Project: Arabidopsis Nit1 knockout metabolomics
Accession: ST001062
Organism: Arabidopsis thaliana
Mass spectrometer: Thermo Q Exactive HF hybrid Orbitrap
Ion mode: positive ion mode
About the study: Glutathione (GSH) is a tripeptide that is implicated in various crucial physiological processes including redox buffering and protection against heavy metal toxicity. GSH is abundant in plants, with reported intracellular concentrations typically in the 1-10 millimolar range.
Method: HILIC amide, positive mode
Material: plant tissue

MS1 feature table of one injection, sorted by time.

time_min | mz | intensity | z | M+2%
3.59 | 146.0635 | 5.1e6 | 1 | -
3.59 | 156.1133 | 4.9e6 | 1 | -
3.59 | 139.9148 | 3.5e6 | - | -
3.59 | 118.0652 | 2.3e6 | - | -
3.59 | 84.0445 | 1.6e6 | - | -
3.59 | 240.8664 | 1.2e6 | - | -
3.59 | 296.0980 | 1.1e6 | - | -
3.59 | 123.9409 | 6.4e5 | - | -
3.59 | 302.1238 | 6.3e5 | - | -
3.59 | 224.8925 | 5.9e5 | - | -
3.59 | 325.8441 | 5.9e5 | - | -
3.62 | 210.0611 | 8.8e5 | - | -
3.63 | 156.1133 | 4.5e6 | - | -
3.63 | 118.0652 | 2.5e6 | - | -
3.63 | 324.1113 | 4.1e6 | - | -
3.63 | 131.0528 | 4.0e6 | - | -
3.63 | 184.0606 | 3.7e6 | 1 | -
3.63 | 213.1487 | 3.2e6 | 1 | -
3.63 | 229.1437 | 2.9e6 | - | -
3.63 | 171.1380 | 2.4e6 | 1 | -
3.63 | 160.0758 | 2.3e6 | 1 | -
3.63 | 743.4866 | 2.3e6 | 1 | -
3.63 | 130.0652 | 1.7e6 | 1 | -
3.63 | 159.0442 | 1.5e6 | 1 | -
3.63 | 135.1169 | 1.3e6 | - | -
3.63 | 209.1175 | 1.3e6 | 1 | -
3.63 | 264.1267 | 1.3e6 | - | -
3.63 | 103.0577 | 1.2e6 | - | -
3.63 | 470.1451 | 1.2e6 | 1 | -
3.63 | 274.0923 | 9.9e5 | 1 | -
3.63 | 500.1554 | 8.0e5 | 1 | -
3.63 | 109.1013 | 7.7e5 | - | -
3.63 | 153.1275 | 7.6e5 | - | -
3.63 | 240.0866 | 7.6e5 | - | -
3.63 | 227.1279 | 7.3e5 | - | -
3.63 | 350.0935 | 6.5e5 | - | -
3.63 | 781.4434 | 6.4e5 | 1 | -
3.63 | 114.0551 | 6.2e5 | - | -
3.63 | 239.1490 | 5.9e5 | - | -
3.63 | 205.0497 | 5.7e5 | - | -
3.63 | 256.1757 | 5.7e5 | - | -
3.64 | 756.5543 | 4.7e6 | 1 | -
3.64 | 834.5402 | 4.3e6 | 1 | 20
3.64 | 762.5272 | 4.3e6 | 1 | -
3.64 | 758.5695 | 4.1e6 | 1 | 16
3.64 | 781.5577 | 3.8e6 | - | -
3.64 | 575.5041 | 2.3e6 | - | -
3.64 | 764.5428 | 1.8e6 | - | -
3.64 | 368.2283 | 1.5e6 | 1 | -
3.64 | 856.5245 | 1.3e6 | - | -
3.64 | 155.1431 | 1.2e6 | - | -
3.64 | 745.5008 | 1.0e6 | - | -
3.64 | 342.1763 | 1.0e6 | - | -
3.64 | 577.5197 | 8.5e5 | - | -
3.64 | 333.1910 | 6.2e5 | - | -
3.66 | 61.0399 | 7.4e5 | - | -
3.66 | 130.1591 | 1.4e6 | - | -
3.66 | 214.1020 | 6.4e5 | - | -
3.67 | 84.0445 | 1.4e6 | - | -
3.69 | 88.0758 | 3.9e6 | - | -
3.69 | 118.0652 | 2.0e6 | - | -
3.69 | 154.0500 | 1.5e6 | - | -
3.70 | 84.0445 | 1.3e6 | - | -
3.73 | 163.1330 | 2.2e6 | - | -
3.75 | 88.0758 | 3.9e6 | - | -
3.77 | 92.0370 | 1.0e6 | - | -
3.79 | 138.0551 | 4.2e6 | - | -
3.79 | 84.0445 | 1.2e6 | - | -
3.79 | 233.0594 | 9.6e5 | 1 | -
3.79 | 361.1497 | 8.0e5 | - | -
3.79 | 373.1285 | 5.7e5 | - | -
3.80 | 124.0395 | 8.8e5 | - | -
3.80 | 500.1555 | 7.5e5 | - | -
3.83 | 84.0445 | 1.2e6 | - | -
3.84 | 470.1451 | 1.2e6 | - | -
3.84 | 199.0966 | 9.1e5 | - | -
3.86 | 230.1026 | 1.0e6 | 1 | -
3.88 | 146.0635 | 5.2e6 | - | -
3.88 | 130.1591 | 1.6e6 | - | -
3.88 | 282.1550 | 1.5e6 | - | -
3.88 | 389.1578 | 6.8e5 | - | -
3.88 | 303.0844 | 6.2e5 | - | -
3.89 | 85.0649 | 7.0e5 | - | -
3.92 | 118.0654 | 1.7e6 | - | -
3.93 | 88.0758 | 3.8e6 | - | -
3.93 | 144.9823 | 3.4e6 | - | -
3.98 | 309.1006 | 5.4e5 | 1 | -
3.99 | 158.0271 | 3.6e6 | - | -
3.99 | 130.1591 | 1.6e6 | - | -
4.00 | 163.1330 | 2.2e6 | - | -
4.01 | 114.0915 | 5.4e5 | - | -
4.02 | 116.0707 | 1.1e6 | - | -
4.02 | 146.0636 | 5.3e6 | - | -
4.02 | 425.1576 | 1.0e6 | 1 | 7
4.02 | 92.0370 | 9.7e5 | - | -
4.06 | 162.0551 | 1.8e6 | - | -
4.06 | 163.1330 | 2.3e6 | - | -
4.06 | 118.0653 | 1.8e6 | - | -
4.06 | 214.1018 | 7.1e5 | - | -
4.07 | 381.0443 | 8.1e5 | - | -
4.07 | 106.0500 | 5.8e5 | - | -
4.08 | 88.0758 | 3.8e6 | - | -
4.09 | 188.1283 | 3.2e6 | 1 | -
4.09 | 162.0551 | 3.1e6 | 1 | -
4.09 | 118.0652 | 2.3e6 | - | -
4.09 | 130.1592 | 2.0e6 | - | -
4.09 | 406.2076 | 1.1e6 | 1 | 8
4.09 | 312.1656 | 9.6e5 | 1 | -
4.09 | 61.0399 | 9.4e5 | - | -
4.09 | 142.1228 | 8.4e5 | 1 | -
4.09 | 315.1848 | 7.0e5 | - | -
4.09 | 362.0640 | 5.6e5 | 1 | -
4.09 | 134.0813 | 5.5e5 | - | -
4.09 | 427.1372 | 6.7e5 | - | -
4.09 | 716.5230 | 5.8e5 | 1 | 7
4.13 | 88.0758 | 3.9e6 | - | -
4.14 | 135.1016 | 9.4e5 | - | -
4.15 | 720.5545 | 8.7e5 | 1 | -
4.15 | 335.1103 | 6.7e5 | 1 | -
4.15 | 319.1367 | 6.7e5 | - | -
4.16 | 225.0870 | 9.1e5 | 1 | -
4.16 | 104.1071 | 1.1e6 | - | -
4.17 | 156.1021 | 7.0e5 | - | -
4.17 | 411.1055 | 6.5e5 | - | -
4.17 | 274.0746 | 5.9e5 | - | -
4.18 | 146.0635 | 4.8e6 | - | -
4.19 | 290.0590 | 1.6e6 | 1 | -
4.19 | 270.1186 | 1.1e6 | 1 | -
4.19 | 311.0376 | 6.3e5 | 1 | -
4.20 | 291.0480 | 6.7e5 | 1 | -
4.20 | 381.0950 | 5.8e5 | - | -
4.20 | 275.0737 | 7.0e5 | - | -
4.21 | 327.0115 | 1.8e6 | - | -
4.21 | 409.1838 | 8.7e5 | 1 | -
4.21 | 122.0965 | 7.9e5 | 1 | -
4.23 | 184.0641 | 1.2e6 | - | -
4.23 | 339.0845 | 1.1e6 | - | -
4.23 | 385.1473 | 9.1e5 | - | -
4.23 | 401.1213 | 8.5e5 | - | -
4.24 | 399.1510 | 2.5e6 | 1 | 8
4.25 | 230.9904 | 2.0e6 | 1 | 7
4.27 | 236.1131 | 1.5e6 | 1 | -
4.27 | 115.0755 | 7.1e5 | - | -
4.27 | 106.0500 | 6.2e5 | - | -
4.27 | 307.1292 | 5.5e5 | 1 | -
4.27 | 144.9823 | 4.8e6 | 1 | 46
4.27 | 318.1551 | 2.3e6 | 1 | -
4.27 | 118.0652 | 1.9e6 | - | -
4.27 | 380.1919 | 1.4e6 | 1 | -
4.27 | 301.1397 | 1.2e6 | 1 | -
4.27 | 284.0624 | 1.1e6 | 1 | 9
4.28 | 160.0758 | 1.1e6 | 1 | -
4.28 | 856.5241 | 5.6e5 | 1 | 29
4.28 | 351.1016 | 5.4e5 | 1 | -
4.30 | 782.5693 | 5.1e6 | 1 | 28
4.30 | 210.0611 | 4.6e6 | 1 | -
4.30 | 360.1657 | 1.4e6 | 1 | -
4.30 | 163.0755 | 7.2e5 | 1 | -
4.30 | 225.1123 | 6.8e5 | 1 | -
4.30 | 191.1028 | 6.3e5 | - | -
4.30 | 243.1229 | 8.1e5 | 1 | -
4.31 | 88.0758 | 3.7e6 | - | -
4.31 | 214.1016 | 7.3e5 | - | -
4.32 | 163.1330 | 2.2e6 | - | -
4.33 | 834.5403 | 1.3e6 | 1 | -
4.33 | 116.0707 | 8.4e5 | - | -
4.34 | 758.5695 | 3.6e6 | 1 | 17
4.35 | 778.5389 | 3.8e6 | 1 | -
4.36 | 136.0619 | 1.1e6 | - | -
4.38 | 756.5544 | 5.0e6 | 1 | -
4.38 | 291.1740 | 3.2e6 | - | -
4.38 | 404.2283 | 1.6e6 | 1 | -
4.38 | 390.1762 | 1.4e6 | 1 | -
4.38 | 800.5076 | 1.1e6 | 1 | -
4.38 | 193.0862 | 8.6e5 | - | -
4.38 | 146.0635 | 5.0e6 | - | -
4.38 | 144.9823 | 4.2e6 | - | -
4.38 | 268.1394 | 4.0e6 | 1 | 2
4.38 | 503.3221 | 1.5e6 | 1 | -
4.38 | 798.4923 | 1.4e6 | 1 | -
4.38 | 379.0963 | 1.2e6 | - | -
4.38 | 92.0370 | 1.1e6 | - | -
4.38 | 321.1449 | 9.4e5 | 1 | -
4.38 | 289.0687 | 7.6e5 | 1 | -
4.38 | 89.0598 | 7.5e5 | - | -
4.38 | 543.3147 | 7.0e5 | 1 | -
4.38 | 380.1039 | 6.4e5 | - | -
4.38 | 613.4834 | 5.8e5 | 1 | -
4.40 | 77.0390 | 5.7e5 | - | -
4.41 | 104.1071 | 2.2e6 | - | -
4.41 | 122.0965 | 8.8e5 | - | -
4.42 | 141.0005 | 1.9e6 | - | -
4.42 | 214.0803 | 9.1e5 | - | -
4.43 | 329.0727 | 6.3e5 | - | -
4.44 | 92.0370 | 8.0e5 | - | -
4.45 | 399.1511 | 3.4e6 | 1 | 8
4.46 | 257.1134 | 8.0e5 | 1 | -
4.46 | 153.0911 | 5.8e5 | - | -
4.47 | 146.0635 | 4.6e6 | - | -
4.47 | 130.1592 | 2.8e6 | - | -
